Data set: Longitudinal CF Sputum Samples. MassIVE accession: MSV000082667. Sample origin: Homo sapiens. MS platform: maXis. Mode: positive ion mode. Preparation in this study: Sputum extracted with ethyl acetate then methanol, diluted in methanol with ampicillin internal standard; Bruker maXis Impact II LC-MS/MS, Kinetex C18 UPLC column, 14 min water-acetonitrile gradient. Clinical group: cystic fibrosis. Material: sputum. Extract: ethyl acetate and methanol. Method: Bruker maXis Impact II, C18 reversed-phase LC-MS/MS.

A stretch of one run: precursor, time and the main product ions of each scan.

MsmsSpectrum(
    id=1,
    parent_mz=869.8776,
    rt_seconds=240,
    mz=np.array([244.1271, 279.1338, 280.1382, 355.1604, 458.2365, 544.2684, 545.2699, 627.0045, 630.3442, 642.3392, 679.8380, 682.3830, 725.8333, 805.8314, 834.4398, 835.4329, 841.6771, 843.6478, 847.3581, 854.6179, 863.8574, 866.1379, 866.8804, 867.4045, 867.8630, 868.1157, 869.8817]),
    rel=np.array([13, 100, 14, 4, 6, 5, 8, 4, 4, 5, 5, 4, 4, 4, 6, 13, 5, 6, 4, 4, 4, 4, 6, 4, 5, 6, 10])
)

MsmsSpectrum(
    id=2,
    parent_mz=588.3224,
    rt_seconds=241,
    mz=np.array([102.0581, 120.0813, 166.0555, 214.1212, 231.0962, 233.1635, 235.1201, 243.1362, 261.1585, 294.1423, 314.2027, 344.1747, 457.2545, 460.2480, 482.4549, 486.2634, 490.7805, 508.2585, 512.2654, 515.7997, 528.9160, 531.2866, 556.6121, 571.5791, 573.3273, 575.3271, 586.2841, 588.3251]),
    rel=np.array([11, 15, 10, 11, 9, 100, 9, 10, 67, 11, 9, 10, 12, 21, 13, 9, 10, 9, 13, 13, 9, 10, 13, 15, 31, 10, 12, 29])
)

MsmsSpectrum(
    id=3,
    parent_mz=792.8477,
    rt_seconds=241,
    mz=np.array([229.1553, 230.1556, 231.1709, 263.1337, 264.1382, 265.1482, 309.2200, 323.1718, 474.2545, 475.2383, 503.7790, 559.2286, 572.2203, 584.2361, 585.3080, 586.3148, 610.3458, 624.0119, 656.3414, 664.8436, 665.3529, 698.3750, 717.5827, 727.8710, 744.8713, 746.6978, 753.2906, 770.3099]),
    rel=np.array([100, 11, 10, 61, 16, 10, 11, 19, 15, 10, 12, 14, 8, 14, 40, 11, 9, 11, 10, 18, 11, 11, 13, 9, 10, 9, 9, 14])
)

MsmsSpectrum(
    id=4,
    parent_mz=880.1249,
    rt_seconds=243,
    mz=np.array([279.1321, 280.1373, 336.1604, 342.1742, 407.1958, 447.2189, 458.2369, 459.2265, 544.2854, 607.3983, 649.6805, 689.6859, 727.1170, 727.7248, 728.0712, 760.7195, 811.6337, 849.3541, 868.3672, 872.4673, 872.6337, 872.8066, 873.1025, 873.4776, 876.7702, 878.1092, 878.3381, 880.1176]),
    rel=np.array([100, 11, 9, 9, 11, 14, 23, 12, 11, 9, 10, 10, 11, 13, 13, 10, 9, 9, 12, 19, 9, 19, 9, 8, 9, 21, 10, 25])
)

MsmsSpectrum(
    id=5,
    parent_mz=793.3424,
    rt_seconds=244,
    mz=np.array([86.0969, 116.0713, 229.1546, 230.1582, 263.1382, 323.1783, 360.0955, 454.7524, 512.7363, 560.2172, 561.2238, 584.2192, 585.3049, 603.8202, 656.2682, 659.3106, 665.3593, 671.2392, 679.2575, 681.2304, 692.1774, 699.2415, 727.5827, 770.3192, 771.8043, 777.9297, 788.3789, 790.3740]),
    rel=np.array([6, 5, 100, 26, 15, 5, 5, 5, 7, 17, 9, 8, 9, 5, 5, 7, 8, 5, 7, 5, 5, 28, 5, 7, 6, 5, 8, 5])
)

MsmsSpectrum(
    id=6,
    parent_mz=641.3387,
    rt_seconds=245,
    mz=np.array([87.0486, 132.1032, 136.0756, 142.1033, 167.0814, 178.0801, 226.1156, 240.1386, 263.1399, 264.1381, 264.1725, 397.2210, 398.2364, 415.2614, 451.7040, 459.9174, 480.1066, 482.7565, 577.2937, 583.3058, 585.3011, 608.3054, 613.9908, 625.3303, 635.7879, 637.6224, 638.3265, 641.3450]),
    rel=np.array([8, 8, 9, 10, 8, 8, 9, 10, 100, 13, 8, 8, 8, 8, 8, 9, 9, 8, 12, 9, 9, 10, 11, 9, 8, 8, 9, 9])
)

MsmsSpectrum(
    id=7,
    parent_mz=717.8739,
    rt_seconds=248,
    mz=np.array([118.0868, 136.0751, 166.0841, 181.0970, 214.1236, 263.1390, 264.1401, 318.1409, 373.1833, 376.0874, 407.1929, 463.2401, 474.2514, 585.3093, 586.3101, 587.8323, 588.1167, 601.1440, 604.5192, 613.1590, 619.8263, 665.8152, 671.2893, 697.7000, 702.8734, 712.1177, 715.6180, 715.8911]),
    rel=np.array([8, 8, 8, 8, 8, 100, 9, 10, 9, 9, 10, 9, 9, 20, 9, 8, 8, 9, 8, 9, 8, 10, 8, 8, 9, 12, 9, 8])
)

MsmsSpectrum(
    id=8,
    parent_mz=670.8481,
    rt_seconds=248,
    mz=np.array([127.0878, 130.0641, 212.1516, 214.1429, 235.1164, 263.1384, 264.1431, 269.1481, 284.1261, 295.1778, 305.1583, 323.1687, 359.1825, 363.1422, 434.7324, 476.9215, 514.2885, 515.2896, 533.3014, 555.3054, 555.9703, 579.4668, 585.2894, 620.3243, 637.3962, 647.9734, 664.3349, 668.0936]),
    rel=np.array([8, 12, 7, 7, 7, 100, 19, 7, 9, 6, 11, 32, 6, 7, 11, 6, 16, 6, 12, 6, 8, 6, 19, 7, 7, 7, 11, 7])
)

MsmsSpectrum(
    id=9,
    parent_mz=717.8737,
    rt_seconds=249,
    mz=np.array([116.0704, 201.1337, 212.1360, 263.1399, 264.1445, 323.1698, 340.1073, 471.2182, 474.2520, 538.7830, 561.1486, 570.2996, 585.3027, 586.3128, 593.5903, 640.3672, 651.3043, 664.4504, 667.2092, 681.7072, 689.5122, 704.4007, 705.6946, 714.3077, 714.6969, 715.3778, 715.8580, 716.2958]),
    rel=np.array([5, 5, 9, 100, 14, 14, 6, 5, 8, 5, 5, 5, 16, 9, 6, 10, 5, 5, 5, 6, 7, 5, 6, 5, 4, 5, 4, 6])
)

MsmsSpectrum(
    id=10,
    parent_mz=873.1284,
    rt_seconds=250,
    mz=np.array([86.1026, 171.1160, 187.0865, 279.1343, 280.1314, 332.1646, 399.2539, 458.2471, 538.9536, 557.3093, 558.3077, 594.3338, 626.6731, 659.3835, 660.7010, 691.3784, 692.0532, 721.5287, 756.7545, 835.4412, 846.7001, 854.1537, 867.2430, 869.4142, 869.6223, 870.5936, 871.3869, 871.4696]),
    rel=np.array([7, 6, 7, 100, 7, 6, 7, 21, 8, 15, 6, 6, 6, 7, 8, 6, 9, 7, 6, 13, 8, 9, 7, 6, 12, 6, 8, 7])
)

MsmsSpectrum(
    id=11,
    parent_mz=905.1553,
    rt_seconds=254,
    mz=np.array([147.0739, 234.1102, 430.2250, 431.2363, 517.2711, 558.3068, 558.8049, 608.3173, 614.8254, 615.3525, 665.3580, 665.8597, 666.3767, 692.3619, 692.8798, 693.3729, 701.3487, 702.3567, 783.9150, 784.4331, 829.4545, 830.4561, 840.4792, 840.9664, 849.4739, 893.4631, 902.7979, 905.1503]),
    rel=np.array([32, 100, 40, 20, 13, 19, 11, 15, 11, 12, 37, 21, 23, 28, 24, 15, 35, 24, 17, 16, 37, 10, 15, 13, 13, 10, 11, 64])
)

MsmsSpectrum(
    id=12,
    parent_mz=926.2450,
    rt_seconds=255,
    mz=np.array([244.1268, 307.1703, 316.6691, 341.1901, 342.1853, 438.2334, 439.2282, 458.2432, 535.2870, 552.2994, 560.9630, 571.2413, 630.3567, 632.3425, 633.3297, 682.3483, 682.8597, 690.1426, 704.7149, 732.3704, 779.4050, 887.1356, 894.7892, 922.0134, 923.0118, 923.8952, 924.0014, 924.6677]),
    rel=np.array([26, 10, 11, 9, 9, 11, 11, 9, 13, 9, 11, 11, 11, 52, 17, 10, 15, 10, 9, 17, 12, 12, 9, 100, 32, 20, 10, 10])
)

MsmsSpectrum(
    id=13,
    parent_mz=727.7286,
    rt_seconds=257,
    mz=np.array([86.0974, 101.0698, 120.0797, 143.1183, 147.0789, 187.1441, 188.1490, 215.1377, 216.1434, 229.1150, 230.0731, 330.1634, 331.1700, 377.1446, 387.1808, 426.1983, 436.7686, 437.2737, 478.1891, 490.2266, 557.3659, 573.2586, 592.8508, 626.8177, 657.3730, 721.3895, 722.0773, 727.7251]),
    rel=np.array([4, 3, 5, 4, 2, 100, 5, 45, 7, 3, 4, 12, 5, 7, 3, 7, 2, 3, 2, 3, 3, 3, 3, 3, 5, 3, 4, 34])
)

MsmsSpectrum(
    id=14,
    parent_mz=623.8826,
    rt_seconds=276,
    mz=np.array([84.0268, 89.0648, 132.1036, 133.0826, 136.0336, 159.0763, 181.1010, 186.1149, 187.1446, 190.1171, 200.1468, 201.1275, 215.1400, 217.0772, 244.1234, 253.1436, 261.1519, 265.1556, 347.2185, 354.7343, 385.2499, 392.7262, 429.2618, 561.6270, 565.5875, 589.0993, 621.8456, 622.0238]),
    rel=np.array([6, 6, 10, 5, 6, 5, 6, 8, 75, 5, 7, 10, 16, 5, 8, 6, 6, 6, 5, 8, 7, 5, 5, 7, 6, 5, 6, 100])
)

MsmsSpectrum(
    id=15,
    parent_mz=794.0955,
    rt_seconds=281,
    mz=np.array([136.0760, 173.1291, 376.1813, 378.1864, 407.7381, 408.2338, 408.7410, 489.2661, 533.2887, 578.8186, 588.8009, 589.2994, 605.5541, 627.5824, 632.3381, 636.3330, 645.8652, 646.3561, 651.4980, 683.5974, 693.7669, 701.8866, 702.3751, 774.8946, 783.4062, 783.4503, 783.8999, 794.0860]),
    rel=np.array([17, 19, 25, 18, 100, 44, 18, 24, 30, 15, 19, 21, 20, 15, 18, 20, 14, 23, 14, 14, 16, 36, 19, 22, 35, 14, 35, 29])
)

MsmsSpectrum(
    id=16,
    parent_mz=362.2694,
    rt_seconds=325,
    mz=np.array([126.0542, 136.0747, 240.2345, 240.2805, 241.2377, 247.1644, 262.2157, 263.2153, 274.9344, 280.2257, 284.9718, 286.9411, 307.2705, 308.1469, 308.9497, 314.1934, 321.3020, 328.2129, 338.0242, 344.2373, 344.2818, 346.1722, 353.2441, 360.1682]),
    rel=np.array([23, 5, 67, 5, 3, 4, 43, 3, 5, 5, 4, 5, 100, 6, 5, 4, 5, 6, 5, 3, 5, 7, 5, 3])
)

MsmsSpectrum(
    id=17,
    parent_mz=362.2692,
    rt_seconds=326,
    mz=np.array([126.0502, 135.0042, 151.0737, 165.1611, 197.0750, 236.9688, 240.2302, 240.2887, 241.2381, 251.0211, 261.0186, 262.2156, 262.2640, 265.1310, 296.1844, 297.1178, 307.2722, 314.1866, 335.8860, 347.2566]),
    rel=np.array([18, 4, 4, 4, 5, 4, 93, 4, 14, 4, 5, 78, 4, 6, 4, 4, 100, 5, 4, 6])
)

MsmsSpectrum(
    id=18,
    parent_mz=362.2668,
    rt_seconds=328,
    mz=np.array([126.0540, 127.0304, 181.0653, 183.1741, 184.1733, 185.0956, 212.0472, 217.0853, 225.0681, 227.2202, 239.7246, 240.2313, 241.2335, 260.1642, 262.2141, 269.0152, 272.1731, 275.1660, 307.2705, 308.2696, 314.2044, 316.7816, 321.2737, 341.2444, 353.2433, 354.1833, 355.2558, 356.2738]),
    rel=np.array([16, 3, 3, 12, 3, 3, 3, 2, 3, 2, 4, 100, 12, 3, 46, 2, 3, 3, 70, 4, 5, 3, 3, 2, 4, 2, 5, 3])
)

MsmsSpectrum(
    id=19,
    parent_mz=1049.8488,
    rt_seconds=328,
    mz=np.array([162.0403, 240.2282, 241.2344, 299.3080, 343.3058, 365.2751, 365.3696, 366.2792, 367.2805, 403.1855, 533.4120, 533.9101, 704.5488, 705.0589, 705.5491, 706.5229, 706.8929, 707.5621, 708.0483, 708.5693, 708.6957, 709.5623, 710.5684, 724.5770, 875.6991, 876.2051, 877.1891, 957.1180]),
    rel=np.array([1, 2, 2, 6, 1, 81, 1, 18, 1, 1, 9, 8, 5, 6, 3, 1, 1, 100, 1, 36, 1, 13, 2, 1, 1, 4, 2, 1])
)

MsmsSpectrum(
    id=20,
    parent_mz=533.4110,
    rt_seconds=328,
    mz=np.array([187.0893, 194.1092, 240.2321, 241.2354, 307.2765, 321.2852, 343.2080, 362.2655, 362.7701, 362.8273, 363.2801, 364.2578, 365.2780, 366.2991, 381.2360, 399.2502, 417.2622, 419.2478, 440.1970, 473.2398, 484.3040, 484.5356, 485.3122, 498.1371, 502.3040, 526.1299, 527.2679, 533.4103]),
    rel=np.array([4, 3, 100, 33, 8, 3, 3, 26, 10, 5, 3, 4, 10, 4, 3, 13, 4, 3, 3, 4, 18, 3, 4, 3, 3, 3, 4, 31])
)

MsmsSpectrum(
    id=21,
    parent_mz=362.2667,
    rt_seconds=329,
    mz=np.array([112.9896, 126.0541, 126.0913, 154.9414, 190.9698, 202.1138, 240.1654, 240.2307, 241.2331, 248.1954, 252.0605, 262.2119, 263.2163, 286.9789, 291.2363, 292.1874, 292.9252, 299.1555, 307.2724, 314.2015, 323.0694, 355.2580]),
    rel=np.array([5, 18, 5, 6, 4, 5, 7, 97, 4, 4, 4, 35, 6, 5, 4, 6, 4, 3, 100, 6, 5, 5])
)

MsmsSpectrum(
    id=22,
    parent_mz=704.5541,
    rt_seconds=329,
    mz=np.array([129.0529, 238.9925, 240.2240, 266.2579, 339.2894, 365.2773, 366.2750, 381.2577, 410.1678, 475.1781, 477.1684, 510.9275, 533.9151, 553.0842, 563.6167, 574.0425, 597.1870, 598.2013, 603.0816, 608.2208, 615.0375, 625.0492, 644.1323, 666.1139, 669.1257, 670.8186, 696.0670, 698.9282]),
    rel=np.array([4, 5, 8, 3, 8, 100, 20, 6, 3, 4, 3, 4, 3, 4, 3, 3, 4, 3, 3, 3, 6, 3, 3, 3, 3, 3, 4, 5])
)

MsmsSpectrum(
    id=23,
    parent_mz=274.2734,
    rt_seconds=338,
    mz=np.array([88.0852, 93.0707, 102.0940, 106.0896, 107.0784, 130.9326, 154.9348, 184.2082, 184.9279, 210.9047, 212.9506, 220.8722, 256.2599, 257.2760, 274.2722]),
    rel=np.array([9, 6, 6, 19, 5, 6, 8, 8, 5, 5, 5, 6, 35, 5, 100])
)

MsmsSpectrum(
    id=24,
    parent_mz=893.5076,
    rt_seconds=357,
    mz=np.array([129.0500, 187.1502, 202.0797, 229.1133, 229.1536, 230.1532, 317.1977, 342.4121, 365.3437, 428.2525, 470.2640, 583.3332, 585.3416, 621.3375, 629.5450, 629.6425, 640.3513, 698.4117, 735.4042, 735.8930, 742.3956, 810.4805, 835.4686, 849.9725, 861.6017, 868.5201, 869.5176, 878.4843]),
    rel=np.array([9, 9, 9, 10, 100, 18, 11, 8, 9, 10, 16, 13, 10, 9, 30, 11, 13, 15, 12, 11, 9, 8, 15, 12, 11, 21, 13, 9])
)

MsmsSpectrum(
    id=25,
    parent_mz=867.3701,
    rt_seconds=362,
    mz=np.array([125.1304, 129.1054, 159.0903, 171.1038, 265.2732, 283.0249, 307.2937, 341.2912, 343.2011, 344.2104, 437.1907, 453.1721, 454.1716, 455.1624, 510.2493, 564.4507, 604.5423, 605.5471, 607.5632, 626.9855, 670.9649, 678.7696, 708.7200, 748.4390, 749.0347, 771.0104, 801.0897, 801.2354]),
    rel=np.array([8, 8, 6, 7, 8, 8, 6, 7, 10, 6, 7, 100, 16, 8, 6, 7, 8, 14, 8, 7, 6, 8, 6, 7, 6, 9, 6, 7])
)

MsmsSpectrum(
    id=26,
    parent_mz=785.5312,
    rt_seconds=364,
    mz=np.array([184.0721, 207.0091, 268.2616, 269.2637, 270.2715, 335.3004, 352.2824, 371.3227, 372.3290, 373.3287, 392.2863, 392.7889, 393.3178, 394.3107, 396.3110, 417.2599, 421.2726, 437.1899, 590.1837, 603.5352, 604.5311, 605.5463, 607.8784, 633.3311, 684.8295, 704.8398, 707.3693, 766.8959]),
    rel=np.array([21, 2, 100, 19, 3, 2, 2, 33, 8, 6, 3, 2, 6, 5, 2, 2, 2, 3, 2, 11, 2, 6, 2, 2, 2, 2, 2, 2])
)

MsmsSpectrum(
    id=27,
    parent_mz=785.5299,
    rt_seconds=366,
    mz=np.array([184.0784, 209.1452, 267.2665, 268.2624, 269.2641, 270.2660, 371.3244, 372.3280, 393.3052, 394.3026, 437.2003, 603.5298, 604.5222, 605.5479]),
    rel=np.array([5, 1, 2, 100, 13, 2, 33, 6, 2, 1, 1, 4, 1, 4])
)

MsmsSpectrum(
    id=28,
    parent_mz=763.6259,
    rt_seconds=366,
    mz=np.array([84.0817, 86.1027, 126.0492, 184.0735, 191.0547, 212.1023, 268.2619, 269.2564, 290.2442, 301.1889, 327.3440, 335.2989, 340.1606, 393.3053, 394.3106, 395.3143, 409.2745, 437.1963, 438.1884, 456.5274, 575.5004, 576.5057, 577.5234, 578.6119, 579.5321, 599.1786, 656.3990, 760.5784]),
    rel=np.array([2, 3, 3, 48, 2, 2, 7, 3, 7, 2, 2, 7, 2, 100, 15, 3, 3, 4, 2, 2, 2, 2, 5, 2, 4, 2, 2, 4])
)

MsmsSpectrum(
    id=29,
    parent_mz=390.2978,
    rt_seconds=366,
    mz=np.array([102.0929, 126.0537, 189.9967, 197.0496, 202.1110, 202.9043, 217.1254, 268.2636, 269.2598, 290.2428, 290.2751, 301.1589, 335.3012, 335.3595, 336.3169, 349.3073, 381.2981]),
    rel=np.array([7, 11, 7, 7, 8, 7, 7, 62, 14, 48, 14, 6, 100, 7, 9, 7, 8])
)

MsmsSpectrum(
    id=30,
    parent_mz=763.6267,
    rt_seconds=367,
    mz=np.array([109.0982, 126.0519, 136.0734, 159.0906, 184.0725, 184.1666, 185.0703, 187.0817, 204.0904, 231.1256, 314.2054, 326.2748, 351.1256, 359.6700, 393.3044, 394.3149, 437.1901, 438.1891, 500.2683, 516.9814, 577.5120, 586.7380, 663.6798, 670.8776, 701.5175, 747.4603, 760.5726, 761.6080]),
    rel=np.array([5, 5, 5, 6, 100, 5, 9, 5, 6, 5, 5, 5, 6, 7, 39, 4, 16, 8, 5, 7, 8, 8, 6, 4, 5, 5, 5, 5])
)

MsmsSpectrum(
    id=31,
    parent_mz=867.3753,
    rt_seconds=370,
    mz=np.array([111.1190, 129.1013, 142.9496, 187.1009, 187.1458, 213.1335, 288.1607, 316.1546, 353.2331, 379.2225, 393.3069, 419.1401, 426.2348, 437.1953, 443.2451, 453.1677, 454.1700, 455.1626, 461.3128, 468.3022, 544.2830, 607.5493, 618.8448, 642.6949, 643.3385, 679.4412, 864.6131, 865.4790]),
    rel=np.array([5, 6, 6, 8, 8, 5, 9, 9, 8, 5, 7, 6, 5, 20, 5, 100, 23, 14, 6, 5, 8, 5, 6, 7, 9, 7, 6, 6])
)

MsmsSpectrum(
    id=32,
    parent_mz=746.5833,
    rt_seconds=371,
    mz=np.array([86.0962, 103.0553, 157.1321, 159.1183, 184.0746, 185.0771, 242.1722, 247.2460, 250.1609, 283.2123, 339.2922, 409.1716, 429.1960, 431.2428, 447.2651, 456.8332, 491.7636, 513.3007, 563.5335, 588.6489, 604.5367, 605.5448, 606.5486, 650.1303, 679.0588, 688.3967, 716.7284, 744.5882]),
    rel=np.array([6, 8, 9, 7, 100, 11, 7, 6, 6, 8, 9, 6, 6, 8, 10, 6, 12, 6, 8, 10, 7, 27, 14, 8, 7, 9, 7, 7])
)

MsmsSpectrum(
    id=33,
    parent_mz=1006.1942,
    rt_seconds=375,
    mz=np.array([104.0532, 120.0672, 231.1069, 267.1186, 283.1284, 284.1259, 295.1075, 343.1979, 394.1773, 396.1592, 414.1683, 415.1692, 513.2367, 514.2399, 701.3040, 857.4005, 858.4019, 866.4641, 867.1393, 910.1233, 910.4799, 911.1518, 955.5238, 964.8129, 999.1987, 999.5154, 1004.1625, 1004.5308]),
    rel=np.array([11, 14, 9, 9, 91, 11, 14, 12, 11, 13, 100, 16, 38, 11, 14, 10, 8, 9, 11, 8, 18, 11, 8, 9, 12, 14, 9, 15])
)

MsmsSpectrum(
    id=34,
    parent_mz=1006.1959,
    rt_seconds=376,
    mz=np.array([136.0769, 283.1284, 284.1415, 295.1084, 343.1969, 414.1702, 415.1680, 416.1669, 513.2408, 678.0864, 701.3151, 789.7579, 790.1019, 797.4287, 904.8031, 910.4705, 910.8377, 911.1474, 911.4813, 964.4885, 964.8325, 965.4969, 998.1855, 998.5260, 998.8356, 998.9006, 1004.1902, 1004.5359]),
    rel=np.array([42, 61, 11, 16, 10, 100, 11, 12, 32, 8, 14, 10, 9, 11, 8, 10, 10, 9, 11, 20, 15, 17, 9, 25, 10, 12, 29, 28])
)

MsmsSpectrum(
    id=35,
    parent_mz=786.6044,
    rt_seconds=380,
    mz=np.array([113.1287, 153.1619, 155.0143, 173.0938, 184.0721, 193.1644, 194.0869, 263.2519, 267.2718, 293.1198, 337.2685, 339.2885, 352.2936, 353.9260, 358.1554, 365.2893, 383.1359, 501.2747, 599.5119, 601.5114, 602.5140, 603.5362, 604.5335, 605.5494, 606.5487, 607.0662, 708.3671, 760.4185]),
    rel=np.array([4, 5, 9, 4, 100, 6, 5, 4, 4, 4, 6, 14, 12, 4, 4, 4, 4, 4, 5, 6, 6, 43, 8, 100, 13, 4, 4, 4])
)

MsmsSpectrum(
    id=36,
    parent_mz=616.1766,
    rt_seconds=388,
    mz=np.array([95.0864, 137.0459, 138.0544, 144.0652, 168.0622, 224.9246, 257.1537, 264.2631, 265.2714, 282.2885, 294.9973, 306.8911, 340.3004, 347.8051, 358.2142, 368.9155, 369.1496, 375.7020, 423.8982, 460.2831, 475.2263, 502.5063, 557.1755, 558.1625, 558.2303, 559.1574, 614.1808, 616.1784]),
    rel=np.array([5, 5, 7, 5, 4, 6, 4, 12, 4, 5, 6, 4, 6, 7, 5, 5, 4, 5, 4, 5, 4, 6, 18, 5, 5, 4, 4, 100])
)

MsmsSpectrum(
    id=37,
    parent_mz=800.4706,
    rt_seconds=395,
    mz=np.array([166.0854, 184.0755, 211.2007, 252.2620, 253.2713, 255.2511, 261.0930, 265.2537, 282.2780, 283.2822, 284.2868, 297.2406, 299.1537, 300.2892, 301.0794, 364.3157, 372.1893, 527.2101, 555.2310, 605.5534, 612.1877, 643.9492, 666.0170, 737.5264, 761.7747, 775.5150, 786.1442, 798.6492]),
    rel=np.array([2, 16, 2, 2, 2, 2, 2, 3, 100, 20, 3, 2, 2, 12, 2, 2, 2, 2, 2, 2, 2, 2, 2, 2, 2, 3, 2, 3])
)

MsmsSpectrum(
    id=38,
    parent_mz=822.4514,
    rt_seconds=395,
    mz=np.array([115.0333, 140.0724, 168.0742, 175.0471, 184.0723, 201.1317, 217.1938, 223.1540, 265.2628, 278.1250, 320.2500, 322.2693, 323.2710, 339.2841, 426.1905, 469.1682, 523.1792, 524.1982, 579.1863, 611.8426, 620.3239, 624.2753, 686.7380, 724.1820, 726.5456, 728.3179, 764.4112, 785.2751]),
    rel=np.array([6, 4, 4, 4, 16, 4, 4, 4, 4, 6, 5, 100, 27, 7, 4, 6, 4, 5, 4, 6, 5, 6, 5, 4, 5, 4, 4, 4])
)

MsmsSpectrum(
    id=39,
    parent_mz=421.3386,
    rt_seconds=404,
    mz=np.array([105.0737, 111.1178, 126.0533, 150.0904, 165.0907, 175.0888, 206.1512, 211.1647, 249.1843, 276.3369, 296.2928, 297.2988, 298.2948, 318.2756, 319.2833, 320.2928, 339.2207, 363.3321, 364.3283, 365.1367, 421.3397]),
    rel=np.array([8, 6, 12, 5, 5, 6, 5, 5, 5, 4, 100, 23, 5, 36, 6, 5, 12, 78, 14, 5, 20])
)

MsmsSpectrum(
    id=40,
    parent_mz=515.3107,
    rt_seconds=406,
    mz=np.array([104.1075, 137.0588, 146.9827, 163.0800, 181.1575, 296.2919, 313.2740, 359.1963, 383.2341, 410.2962, 415.2184, 418.9291, 423.2286, 455.1497, 459.2463, 460.2408, 460.2805, 462.0181, 469.3085, 475.2289, 478.2586, 478.3199, 485.7910, 494.2431, 515.3060]),
    rel=np.array([32, 7, 3, 3, 4, 3, 14, 4, 3, 4, 3, 4, 5, 4, 100, 14, 3, 4, 4, 8, 7, 3, 4, 4, 10])
)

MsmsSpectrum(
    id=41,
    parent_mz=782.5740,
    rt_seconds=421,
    mz=np.array([104.1110, 107.0916, 109.1080, 184.0749, 207.9954, 264.2697, 279.1374, 311.2636, 337.2668, 339.2881, 346.3550, 361.2747, 362.2759, 363.2902, 429.3243, 445.3257, 446.3419, 504.1829, 577.5109, 640.5705, 641.6028, 661.9437, 722.5266, 723.4960, 724.5010, 750.0311, 780.5439, 782.5669]),
    rel=np.array([6, 6, 8, 100, 5, 4, 7, 5, 8, 12, 5, 20, 7, 9, 6, 7, 5, 6, 9, 5, 7, 5, 5, 17, 4, 7, 5, 21])
)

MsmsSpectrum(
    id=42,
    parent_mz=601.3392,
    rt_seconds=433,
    mz=np.array([87.0507, 93.0722, 97.1021, 111.1197, 119.0021, 125.0001, 151.1424, 155.0113, 173.0237, 177.1139, 181.1555, 253.1067, 261.0353, 265.2543, 267.2680, 286.3031, 340.9296, 341.3046, 342.3061, 343.3096, 344.3156, 368.2639, 384.8958, 428.9282, 429.3059, 472.9601, 489.1940, 599.3575]),
    rel=np.array([3, 4, 4, 3, 4, 4, 3, 4, 10, 3, 4, 3, 12, 5, 4, 3, 3, 100, 36, 4, 4, 3, 4, 3, 3, 3, 3, 3])
)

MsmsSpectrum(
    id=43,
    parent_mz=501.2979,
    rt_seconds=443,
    mz=np.array([99.0434, 120.0785, 120.9666, 123.0818, 140.0619, 176.9961, 195.0065, 201.0221, 217.9847, 267.1195, 301.1391, 341.3003, 342.3029, 361.2914, 362.1585, 362.2970, 364.2938, 381.2873, 382.9700, 383.0043, 425.2296, 443.2523, 444.2612, 457.2644, 461.2605, 462.2658, 477.2231, 495.2459]),
    rel=np.array([2, 3, 2, 3, 3, 3, 3, 3, 2, 2, 3, 12, 3, 2, 3, 3, 2, 4, 3, 3, 3, 20, 3, 2, 100, 6, 2, 2])
)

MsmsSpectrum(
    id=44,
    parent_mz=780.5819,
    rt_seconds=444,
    mz=np.array([124.9997, 127.1353, 184.0726, 221.1344, 247.2325, 287.2400, 337.2715, 339.2764, 361.2755, 362.2763, 363.2931, 388.3084, 389.3027, 406.0935, 420.3204, 428.2762, 465.2271, 487.2968, 504.3224, 591.5916, 592.5788, 599.5000, 600.5030, 605.5496, 641.5864, 723.4876, 724.4896, 780.5784]),
    rel=np.array([8, 8, 100, 10, 9, 12, 16, 13, 20, 12, 13, 18, 20, 8, 9, 8, 10, 8, 11, 8, 9, 20, 12, 13, 10, 21, 15, 13])
)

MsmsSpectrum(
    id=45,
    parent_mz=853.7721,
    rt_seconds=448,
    mz=np.array([125.0006, 126.0561, 138.0538, 184.0722, 192.0634, 272.1552, 324.3247, 325.3310, 329.7290, 331.2390, 427.3874, 428.4007, 442.2527, 449.3652, 471.0052, 536.2299, 570.3284, 577.5085, 631.6177, 678.5571, 718.0922, 738.5367, 753.5826, 786.5732, 791.0494, 812.9973, 814.4446, 823.0557]),
    rel=np.array([6, 5, 5, 100, 5, 4, 63, 12, 6, 3, 26, 6, 4, 13, 4, 5, 5, 4, 4, 4, 7, 4, 3, 5, 4, 4, 4, 4])
)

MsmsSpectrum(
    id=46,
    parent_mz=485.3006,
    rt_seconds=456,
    mz=np.array([124.0879, 133.0885, 135.1146, 145.9972, 159.0902, 164.9221, 195.0002, 220.9563, 295.3169, 325.1553, 341.3001, 402.7668, 421.2700, 427.2534, 445.2675, 446.2635, 466.2588, 480.2353]),
    rel=np.array([5, 7, 5, 9, 5, 6, 8, 4, 4, 4, 10, 4, 5, 9, 100, 6, 8, 7])
)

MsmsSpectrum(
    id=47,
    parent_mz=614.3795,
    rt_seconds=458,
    mz=np.array([126.0564, 138.0572, 139.0598, 144.0638, 168.0667, 183.2106, 186.0763, 204.0869, 205.0850, 227.2357, 264.2656, 265.2722, 265.3319, 282.2852, 313.1216, 341.3064, 366.1360, 403.2322, 463.9217, 490.4904, 502.4945, 503.5016, 504.5212, 520.5052, 521.5051, 525.2211, 561.1917, 611.2875]),
    rel=np.array([13, 87, 6, 6, 27, 8, 10, 45, 7, 7, 100, 25, 6, 6, 6, 6, 26, 6, 7, 14, 14, 19, 7, 59, 25, 6, 6, 7])
)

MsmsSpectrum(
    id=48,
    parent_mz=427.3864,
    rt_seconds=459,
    mz=np.array([144.0997, 156.0400, 179.1999, 180.9566, 190.9614, 202.1139, 211.0629, 216.9865, 225.0059, 234.1235, 236.9728, 245.1370, 247.2506, 265.2663, 268.2681, 324.3237, 325.3299, 326.3282, 336.2041]),
    rel=np.array([6, 8, 7, 18, 8, 5, 9, 6, 8, 13, 9, 8, 8, 6, 6, 100, 41, 7, 7])
)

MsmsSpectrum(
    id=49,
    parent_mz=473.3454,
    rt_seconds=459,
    mz=np.array([144.0604, 210.9678, 256.0368, 294.1987, 301.1420, 307.1453, 365.7389, 470.2477, 473.3398]),
    rel=np.array([6, 7, 10, 8, 5, 5, 5, 5, 100])
)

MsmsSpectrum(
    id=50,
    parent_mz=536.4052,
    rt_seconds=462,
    mz=np.array([86.0980, 104.1081, 105.1109, 123.0460, 123.1185, 124.9991, 125.0231, 126.0005, 137.0565, 165.0523, 166.0672, 167.9783, 176.9920, 184.0735, 185.0794, 195.0018, 231.9926, 238.2553, 285.2719, 310.9376, 312.1075, 335.3384, 341.3006, 381.3011, 476.2594, 478.3331, 534.2332, 536.4038]),
    rel=np.array([10, 72, 6, 5, 5, 34, 6, 5, 7, 5, 10, 6, 10, 100, 6, 20, 5, 5, 5, 5, 5, 6, 11, 6, 8, 5, 6, 69])
)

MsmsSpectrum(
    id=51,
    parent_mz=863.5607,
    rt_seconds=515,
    mz=np.array([95.0852, 97.0918, 116.0559, 184.0711, 243.2069, 245.2203, 264.2432, 266.2526, 323.2899, 340.2823, 341.3175, 355.1501, 363.2833, 389.3040, 423.2599, 426.3021, 523.5491, 602.5247, 603.5345, 604.5354, 605.5472, 606.5491, 647.5830, 741.7294, 793.5938, 806.5583, 817.5150, 818.6154]),
    rel=np.array([6, 7, 6, 42, 7, 7, 7, 10, 7, 7, 8, 7, 10, 6, 6, 6, 5, 14, 100, 75, 38, 24, 6, 6, 6, 5, 5, 5])
)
